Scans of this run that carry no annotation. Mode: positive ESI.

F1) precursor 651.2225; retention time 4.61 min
strong (>30%): 211.074 225.089 291.102 309.111
medium (5-30%): 165.059 168.062 199.134 201.108 202.072 212.081 215.094 215.129 223.071 226.096 229.088 239.111 245.095 249.097 263.110 269.133 273.091 281.114 295.089 307.091 310.115 325.107 327.124 339.107 515.191 633.207 648.353 648.847 649.277 649.335 649.404 651.217

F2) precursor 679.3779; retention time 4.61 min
strong (>30%): 215.128 676.365 677.399 679.373
medium (5-30%): 89.058 121.100 145.085 171.138 175.093 187.112 189.114 199.132 216.135 244.157 259.157 263.083 271.146 293.217 347.209 352.126 361.130 389.185 407.197 435.259 529.811 537.300 571.322 608.340 659.391 659.876 661.380 671.347 676.883 677.264 677.325
weak (<5%): 146.033

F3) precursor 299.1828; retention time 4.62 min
strong (>30%): 299.183
medium (5-30%): 79.039 81.060 83.087 87.041 109.099 121.099 123.081 123.117 133.033 163.112 168.058 180.090 191.151 199.144 200.065 201.097 205.159 209.165 210.141 215.072 223.103 238.092 248.112 255.212 262.257 278.081 279.236 280.158 280.237 281.078 288.157 291.757
weak (<5%): 131.088 220.074 228.143

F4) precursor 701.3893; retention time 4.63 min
strong (>30%): 215.129 698.895 699.382 701.380
medium (5-30%): 79.051 101.059 121.081 131.078 177.117 187.109 189.106 199.132 206.085 208.099 216.122 227.125 229.163 238.105 265.160 295.159 303.177 311.165 343.109 352.112 369.183 402.196 499.799 506.351 518.270 596.339 679.916 689.866 691.364 698.342 698.376 698.695

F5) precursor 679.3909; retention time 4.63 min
strong (>30%): 215.128 677.387
medium (5-30%): 89.057 125.100 133.085 171.143 194.082 209.132 239.155 251.124 259.153 304.187 334.708 339.261 348.203 353.233 355.105 365.194 367.248 373.198 389.228 409.246 435.259 451.225 461.276 480.308 510.370 574.309 661.183 668.900 669.402 676.346 676.864 676.898 677.258 677.315

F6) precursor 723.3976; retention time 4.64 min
strong (>30%): 215.126 720.916 721.417 723.402
medium (5-30%): 118.865 127.077 133.081 171.102 171.140 175.145 177.112 199.131 208.074 223.121 253.135 255.121 257.077 259.159 273.106 303.213 328.194 342.215 353.228 366.092 447.231 487.250 511.257 513.144 533.324 552.479 571.274 623.240 629.859 719.879 719.922 720.395

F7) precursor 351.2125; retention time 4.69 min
strong (>30%): 351.214
medium (5-30%): 83.085 101.003 106.068 109.099 133.087 139.076 151.098 180.113 202.150 255.217 261.045 265.157 278.149 320.139 330.138 333.179 335.225 347.130 349.186
weak (<5%): 99.083 137.053 141.085 157.128 177.125 181.128 206.090 274.953 277.092 287.150 335.144 335.297 337.230 343.172 343.196 349.216

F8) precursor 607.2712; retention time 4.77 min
strong (>30%): 215.127 487.197 571.243 589.258 590.262 605.335 605.392
medium (5-30%): 169.121 199.131 211.076 223.077 259.150 271.076 307.189 337.117 387.217 390.210 390.734 397.163 403.130 421.190 450.169 469.204 488.198 489.297 504.228 505.195 529.235 549.289 569.225 572.261 587.346 592.270 604.350 604.391 604.833

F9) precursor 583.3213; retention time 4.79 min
strong (>30%): 99.043 131.099 133.084 139.112 155.105 171.137 189.044 199.132 215.127 216.132 267.161 293.203 313.707 406.146 525.285 563.324 580.302 580.367 580.831 581.322
medium (5-30%): 83.084 89.060 149.026 221.043 249.189 288.159 303.176 320.151 336.128 347.208 410.177 529.681 547.307 550.306 577.337 581.387

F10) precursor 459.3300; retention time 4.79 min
strong (>30%): 459.330
medium (5-30%): 103.048 135.118 137.062 155.107 160.123 200.152 204.016 215.125 231.078 233.115 233.143 235.072 235.129 243.172 251.167 267.141 277.218 300.199 317.076 320.228 391.150 410.330 414.163 427.198 428.196 429.210 431.166 439.190 439.316 441.207 442.214 442.300 448.769 457.232 457.285

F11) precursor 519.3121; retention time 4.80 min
strong (>30%): 517.334 519.315
medium (5-30%): 207.141 263.076 441.213 442.207 501.224 501.305 516.282 517.186 517.281
weak (<5%): 79.060 155.104 168.081 173.083 174.139 185.099 189.048 191.083 199.128 201.160 231.094 232.093 249.125 307.120 360.078 360.216 373.193 377.149 381.188 443.198 462.235 471.669 481.301 499.308 505.267

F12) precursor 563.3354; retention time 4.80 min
strong (>30%): 199.134 561.301 561.365 561.808
medium (5-30%): 97.101 147.115 152.112 161.053 171.109 189.113 205.048 215.125 218.098 227.127 251.118 259.202 263.171 323.117 323.211 350.205 355.213 356.212 359.235 383.295 401.227 415.235 419.227 433.244 524.548 525.299 543.315 544.338 549.326 559.811 560.332 560.486
